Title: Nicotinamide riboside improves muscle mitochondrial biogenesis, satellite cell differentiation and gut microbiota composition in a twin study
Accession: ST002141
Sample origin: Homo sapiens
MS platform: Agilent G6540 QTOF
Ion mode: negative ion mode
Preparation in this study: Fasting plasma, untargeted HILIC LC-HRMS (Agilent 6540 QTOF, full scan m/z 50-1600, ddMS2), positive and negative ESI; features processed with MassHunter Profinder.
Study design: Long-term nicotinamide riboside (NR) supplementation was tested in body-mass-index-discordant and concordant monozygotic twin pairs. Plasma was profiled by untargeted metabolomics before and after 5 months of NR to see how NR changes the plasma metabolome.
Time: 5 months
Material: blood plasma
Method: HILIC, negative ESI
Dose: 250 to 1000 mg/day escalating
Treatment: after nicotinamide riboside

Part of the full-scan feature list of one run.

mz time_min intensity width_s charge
414.994 2.96 9.1e2 3 -
643.002 2.96 9.1e2 34 -
442.992 2.96 8.7e2 23 -
577.002 2.96 8.7e2 7 -
392.990 2.96 8.5e2 12 -
540.995 2.97 1.3e3 87 -
248.961 2.97 1.1e3 15 -
777.019 2.97 8.3e2 5 -
346.994 2.97 8.0e2 7 -
418.994 2.98 1.1e3 32 -
240.990 2.98 8.2e2 4 -
758.999 2.98 8.2e2 24 -
440.997 2.99 1.2e3 34 -
494.994 2.99 9.1e2 15 -
602.993 2.99 8.5e2 12 -
476.990 2.99 8.4e2 6 -
258.997 2.99 8.1e2 11 -
574.993 3.00 9.5e2 8 -
669.002 3.01 8.8e2 10 -
552.991 3.01 8.5e2 10 -
679.001 3.01 8.0e2 18 -
394.991 3.02 1.0e3 20 -
426.989 3.02 9.6e2 11 -
511.003 3.02 9.2e2 4 -
486.998 3.02 9.1e2 24 -
637.001 3.02 9.0e2 26 -
430.994 3.02 8.3e2 16 -
687.002 3.02 8.1e2 20 -
585.005 3.02 8.1e2 5 -
504.999 3.03 1.1e3 18 -
488.993 3.03 1.1e3 13 -
534.996 3.03 9.0e2 20 -
604.999 3.03 8.9e2 23 -
640.994 3.03 8.7e2 4 -
600.993 3.03 8.6e2 7 -
360.993 3.03 8.6e2 6 -
362.993 3.04 1.0e3 8 -
256.986 3.04 9.9e2 12 -
388.993 3.04 9.5e2 6 -
354.991 3.04 9.2e2 9 -
424.994 3.04 9.0e2 9 -
468.993 3.04 9.0e2 10 -
492.998 3.04 8.0e2 23 -
564.992 3.05 1.0e3 7 -
537.004 3.05 9.5e2 12 -
550.993 3.05 9.0e2 6 -
370.993 3.05 8.9e2 10 -
801.013 3.05 8.7e2 7 -
735.002 3.05 8.6e2 13 -
512.999 3.05 8.3e2 15 -
719.003 3.05 8.1e2 18 -
314.990 3.07 1.2e3 19 -
218.988 3.07 1.1e3 11 -
454.996 3.07 1.1e3 8 -
653.000 3.07 1.0e3 15 -
580.997 3.07 9.4e2 16 -
430.999 3.07 9.2e2 7 -
532.994 3.07 9.0e2 13 -
502.997 3.08 1.0e3 12 -
336.995 3.08 9.3e2 12 -
614.999 3.08 9.3e2 13 -
180.989 3.08 9.1e2 15 -
559.000 3.08 8.3e2 11 -
606.997 3.08 8.1e2 6 -
368.990 3.09 1.1e3 7 -
566.999 3.09 9.8e2 24 -
497.003 3.09 9.4e2 6 -
649.000 3.09 9.0e2 10 -
529.004 3.09 9.0e2 10 -
616.995 3.09 8.9e2 26 -
540.987 3.09 8.6e2 4 -
340.993 3.09 8.0e2 9 -
296.999 3.10 1.2e3 7 -
391.002 3.10 1.1e3 6 -
488.996 3.10 9.9e2 7 -
693.002 3.10 8.6e2 7 -
701.002 3.10 8.4e2 8 -
324.989 3.10 8.0e2 6 -
396.993 3.11 1.3e3 18 -
386.993 3.11 1.1e3 21 -
408.991 3.11 1.1e3 7 -
578.999 3.11 1.0e3 15 -
324.996 3.11 1.0e3 11 -
658.999 3.11 9.4e2 14 -
314.993 3.11 9.3e2 7 -
544.997 3.11 9.0e2 19 -
474.990 3.11 9.0e2 6 -
438.996 3.11 8.9e2 7 -
274.993 3.11 8.8e2 9 -
584.996 3.11 8.7e2 7 -
360.995 3.11 8.4e2 5 -
378.999 3.11 8.4e2 6 -
259.000 3.11 8.2e2 6 -
400.992 3.12 9.8e2 9 -
548.995 3.12 8.7e2 6 -
484.998 3.12 8.6e2 6 -
640.991 3.12 8.4e2 5 -
420.996 3.13 1.0e3 14 -
344.987 3.13 9.8e2 6 -
538.996 3.13 9.1e2 8 -
843.005 3.13 8.2e2 6 -
470.998 3.14 9.8e2 6 -
316.987 3.14 8.8e2 5 -
1222.454 3.17 1.0e3 5 1
927.597 3.17 1.0e3 4 1
1052.532 3.18 1.2e3 5 1
1306.416 3.18 1.1e3 4 -
1390.376 3.18 1.1e3 4 1
1136.497 3.18 1.0e3 5 1
1220.457 3.18 9.2e2 4 1
972.566 3.18 9.0e2 5 -
1011.552 3.18 8.3e2 4 -
718.687 3.21 1.3e3 6 -
550.764 3.21 9.2e2 6 -
382.842 3.22 1.2e3 6 -
322.995 3.25 1.1e3 7 -
324.994 3.26 1.0e3 4 -
189.040 3.27 1.2e3 3 -
134.866 3.27 1.1e3 3 -
132.868 3.27 9.4e2 2 -
570.991 3.27 8.4e2 10 -
1000.084 3.28 1.1e3 3 -
466.996 3.28 8.2e2 6 -
673.002 3.28 8.1e2 5 -
620.996 3.28 8.1e2 7 -
260.762 3.36 1.1e3 17 -
701.005 3.36 8.8e2 14 -
258.765 3.37 1.2e3 20 -
480.561 3.37 1.0e3 9 -
270.984 3.37 1.0e3 6 -
508.995 3.37 9.8e2 21 -
408.627 3.37 9.1e2 18 -
575.002 3.37 8.9e2 7 -
554.494 3.37 8.7e2 9 -
725.004 3.37 8.7e2 11 -
765.003 3.37 8.6e2 18 -
462.995 3.37 8.5e2 9 -
352.991 3.38 1.3e3 7 -
476.992 3.38 1.2e3 9 -
490.996 3.38 1.2e3 17 -
455.002 3.38 1.2e3 5 -
1008.073 3.38 1.1e3 7 -
621.005 3.38 1.1e3 6 -
554.997 3.38 1.1e3 11 -
366.998 3.38 1.1e3 5 -
518.992 3.38 1.1e3 7 -
346.995 3.38 1.1e3 6 -
661.005 3.38 1.0e3 11 -
601.000 3.38 1.0e3 41 -
520.994 3.38 1.0e3 20 -
406.993 3.38 1.0e3 5 -
704.360 3.38 9.6e2 12 -
632.420 3.38 9.1e2 12 -
582.986 3.38 8.8e2 6 -
498.998 3.38 8.7e2 3 -
537.004 3.38 8.4e2 4 -
492.995 3.38 8.2e2 4 -
569.004 3.38 8.2e2 5 -
531.000 3.39 1.3e3 13 -
386.992 3.39 1.2e3 35 -
418.995 3.39 1.2e3 19 -
594.998 3.39 1.1e3 9 -
284.999 3.39 1.1e3 16 -
559.000 3.39 1.1e3 14 -
472.996 3.39 1.1e3 7 -
756.998 3.39 1.1e3 9 -
534.997 3.39 1.1e3 14 -
587.000 3.39 1.1e3 13 -
256.767 3.39 9.6e2 11 -
396.995 3.39 9.5e2 15 -
184.831 3.39 9.4e2 15 -
654.996 3.39 9.2e2 9 -
663.002 3.39 9.1e2 32 -
829.008 3.39 9.0e2 11 -
687.004 3.39 8.9e2 10 -
717.002 3.39 8.7e2 7 -
380.998 3.39 8.3e2 9 -
634.418 3.39 8.2e2 10 -
795.006 3.39 8.1e2 35 -
558.488 3.40 1.2e3 10 -
552.996 3.40 1.1e3 20 -
583.004 3.40 1.1e3 7 -
318.990 3.40 1.1e3 6 -
532.990 3.40 1.1e3 4 -
448.996 3.40 1.0e3 4 -
452.997 3.40 1.0e3 27 -
436.988 3.40 9.9e2 6 -
644.994 3.40 9.8e2 9 -
542.998 3.40 9.6e2 9 -
527.000 3.40 9.6e2 6 -
606.995 3.40 9.4e2 13 -
656.994 3.40 9.4e2 4 -
651.003 3.40 9.3e2 11 -
793.005 3.40 9.3e2 57 -
628.995 3.40 9.2e2 15 -
741.005 3.40 9.2e2 20 -
677.003 3.40 9.1e2 17 -
576.997 3.40 8.9e2 12 -
672.996 3.40 8.6e2 7 -
737.001 3.40 8.6e2 13 -
627.000 3.40 8.3e2 11 -
681.000 3.40 8.3e2 37 -
246.999 3.40 8.3e2 5 -
659.005 3.40 8.0e2 7 -
705.010 3.40 8.0e2 6 -
623.001 3.41 1.3e3 19 -
302.991 3.41 1.2e3 13 -
334.995 3.41 1.2e3 11 -
368.991 3.41 1.2e3 8 -
432.994 3.41 1.2e3 5 -
504.999 3.41 1.2e3 23 -
572.997 3.41 1.2e3 34 -
384.994 3.41 1.2e3 14 -
468.992 3.41 1.2e3 9 -
322.992 3.41 1.1e3 12 -
611.005 3.41 1.1e3 7 -
524.999 3.41 1.1e3 10 -
484.994 3.41 1.1e3 8 -
640.999 3.41 1.0e3 33 -
482.560 3.41 1.0e3 15 -
354.995 3.41 9.4e2 4 -
330.994 3.41 9.3e2 24 -
389.000 3.41 8.9e2 7 -
428.993 3.41 8.9e2 5 -
272.992 3.41 8.8e2 6 -
288.994 3.41 8.8e2 10 -
330.700 3.41 8.7e2 13 -
560.992 3.41 8.6e2 6 -
721.004 3.41 8.5e2 10 -
895.006 3.41 8.3e2 7 -
605.000 3.41 8.2e2 8 -
1006.075 3.42 1.3e3 9 -
244.986 3.42 1.2e3 9 -
420.998 3.42 1.1e3 9 -
549.001 3.42 1.1e3 20 -
647.002 3.42 1.1e3 24 -
488.995 3.42 1.1e3 26 -
481.001 3.42 1.1e3 8 -
280.992 3.42 1.0e3 6 -
584.997 3.42 1.0e3 15 -
706.355 3.42 1.0e3 11 -
394.989 3.42 9.9e2 12 -
634.995 3.42 9.5e2 34 -
338.992 3.42 9.4e2 10 -
250.991 3.42 9.4e2 12 -
603.000 3.42 9.4e2 27 -
593.001 3.42 9.2e2 27 -
414.998 3.42 9.1e2 10 -
780.286 3.42 8.8e2 8 -
316.997 3.42 8.8e2 6 -
252.992 3.42 8.8e2 9 -
362.993 3.42 8.4e2 5 -
791.009 3.42 8.2e2 7 -
679.002 3.43 1.2e3 26 -
378.998 3.43 1.1e3 21 -
506.995 3.43 1.1e3 17 -
466.996 3.43 1.0e3 50 -
486.994 3.43 1.0e3 7 -
471.001 3.43 1.0e3 7 -
458.988 3.43 1.0e3 8 -
624.993 3.43 9.0e2 6 -
759.002 3.43 9.0e2 44 -
589.000 3.43 8.8e2 24 -
773.005 3.43 8.4e2 31 -
648.999 3.43 8.2e2 8 -
500.997 3.44 1.2e3 12 -
434.996 3.44 1.2e3 17 -
516.994 3.44 1.1e3 9 -
332.999 3.44 1.1e3 7 -
733.002 3.44 1.0e3 10 -
637.001 3.44 9.5e2 20 -
703.001 3.44 9.4e2 31 -
570.998 3.44 9.3e2 9 -
620.997 3.44 9.0e2 5 -
424.992 3.44 8.8e2 7 -
290.990 3.44 8.5e2 10 -
529.001 3.44 8.4e2 6 -
310.993 3.44 8.2e2 10 -
192.990 3.44 8.1e2 32 -
502.998 3.45 1.2e3 11 -
522.996 3.45 1.2e3 18 -
563.000 3.45 1.1e3 7 -
516.998 3.45 1.1e3 54 -
550.998 3.45 1.1e3 24 -
278.989 3.45 1.0e3 8 -
340.996 3.45 1.0e3 9 -
630.424 3.45 9.3e2 14 -
494.998 3.45 9.2e2 14 -
645.004 3.45 9.2e2 9 -
320.994 3.45 8.5e2 12 -
684.998 3.45 8.0e2 6 -
708.998 3.46 1.2e3 13 -
616.997 3.46 1.2e3 45 -
306.996 3.46 1.1e3 10 -
336.990 3.46 1.1e3 26 -
567.005 3.46 1.1e3 4 -
366.993 3.46 1.0e3 3 -
160.842 3.46 9.2e2 20 -
763.002 3.46 8.4e2 13 -
697.004 3.46 8.4e2 10 -
256.988 3.46 8.0e2 6 -
722.999 3.46 8.0e2 28 -
598.999 3.47 1.2e3 32 -
412.993 3.47 1.1e3 16 -
417.000 3.47 1.1e3 7 -
536.989 3.47 1.1e3 4 -
512.997 3.47 9.9e2 35 -
342.988 3.47 9.8e2 6 -
274.995 3.47 9.0e2 11 -
727.013 3.47 8.2e2 10 -
458.994 3.48 1.2e3 17 -
532.998 3.48 1.1e3 29 -
406.995 3.48 1.1e3 24 -
460.997 3.48 1.0e3 21 -
749.002 3.48 9.8e2 10 -
735.001 3.48 9.2e2 6 -
258.999 3.48 8.6e2 10 -
463.002 3.48 8.5e2 4 -
294.986 3.49 1.2e3 15 -
632.999 3.49 1.1e3 23 -
496.997 3.49 1.0e3 21 -
422.995 3.49 9.9e2 14 -
730.993 3.49 9.7e2 10 -
744.999 3.49 9.6e2 21 -
332.996 3.50 1.3e3 7 -
518.998 3.50 1.2e3 7 -
604.999 3.50 1.1e3 50 -
464.996 3.50 9.8e2 7 -
665.000 3.50 9.7e2 12 -
775.004 3.50 9.1e2 22 -
470.996 3.50 9.1e2 4 -
492.995 3.50 8.8e2 12 -
739.007 3.50 8.7e2 18 -
556.990 3.50 8.6e2 5 -
334.991 3.51 1.2e3 6 -
304.995 3.51 9.8e2 12 -
569.004 3.51 9.7e2 6 -
613.001 3.51 9.6e2 29 -
590.997 3.51 8.9e2 19 -
162.839 3.51 8.7e2 28 -
346.995 3.51 8.5e2 5 -
230.987 3.52 1.2e3 17 -
308.997 3.52 1.1e3 8 -
515.002 3.52 1.1e3 14 -
402.990 3.52 9.3e2 7 -
368.989 3.52 9.2e2 4 -
510.999 3.52 9.2e2 12 -
447.000 3.52 8.6e2 6 -
186.104 3.53 1.2e3 35 -
454.995 3.53 1.2e3 15 -
341.000 3.53 1.1e3 5 -
404.997 3.53 9.0e2 13 -
658.998 3.53 8.3e2 8 -
367.000 3.54 1.0e3 5 -
574.997 3.54 8.7e2 13 -
781.017 3.54 8.5e2 7 -
400.992 3.55 1.2e3 8 -
306.999 3.55 9.8e2 12 -
252.994 3.55 8.1e2 12 -
684.996 3.55 8.0e2 3 -
430.996 3.56 1.2e3 24 -
645.000 3.56 8.6e2 10 -
755.007 3.56 8.5e2 2 -
542.996 3.56 8.1e2 17 -
538.990 3.57 9.9e2 6 -
620.996 3.57 9.5e2 15 -
696.993 3.57 9.2e2 4 -
527.004 3.57 8.0e2 4 -
470.991 3.58 1.0e3 4 -
749.001 3.58 9.7e2 35 -
500.991 3.58 9.7e2 7 -
474.994 3.58 9.7e2 26 -
594.999 3.58 9.5e2 5 -
568.997 3.58 8.9e2 6 -
877.002 3.58 8.3e2 9 -
767.001 3.58 8.0e2 24 -
396.992 3.59 1.1e3 10 -
468.992 3.59 1.1e3 6 -
803.007 3.59 8.8e2 11 -
849.000 3.59 8.3e2 20 -
414.996 3.59 8.3e2 9 -
244.987 3.62 1.2e3 15 -
332.999 3.62 1.1e3 18 -
482.994 3.62 1.1e3 11 -
360.993 3.62 1.0e3 19 -
783.006 3.62 9.1e2 7 -
510.996 3.62 8.3e2 14 -
642.999 3.62 8.3e2 9 -
779.009 3.62 8.1e2 7 -
691.007 3.62 8.0e2 18 -
484.998 3.63 1.2e3 17 -
597.000 3.63 1.1e3 71 -
384.993 3.63 1.1e3 18 -
338.992 3.63 1.1e3 5 -
570.998 3.63 9.7e2 8 -
652.999 3.63 9.7e2 30 -
651.000 3.63 9.3e2 11 -
743.006 3.63 9.0e2 25 -
399.002 3.63 8.5e2 7 -
627.004 3.63 8.5e2 16 -
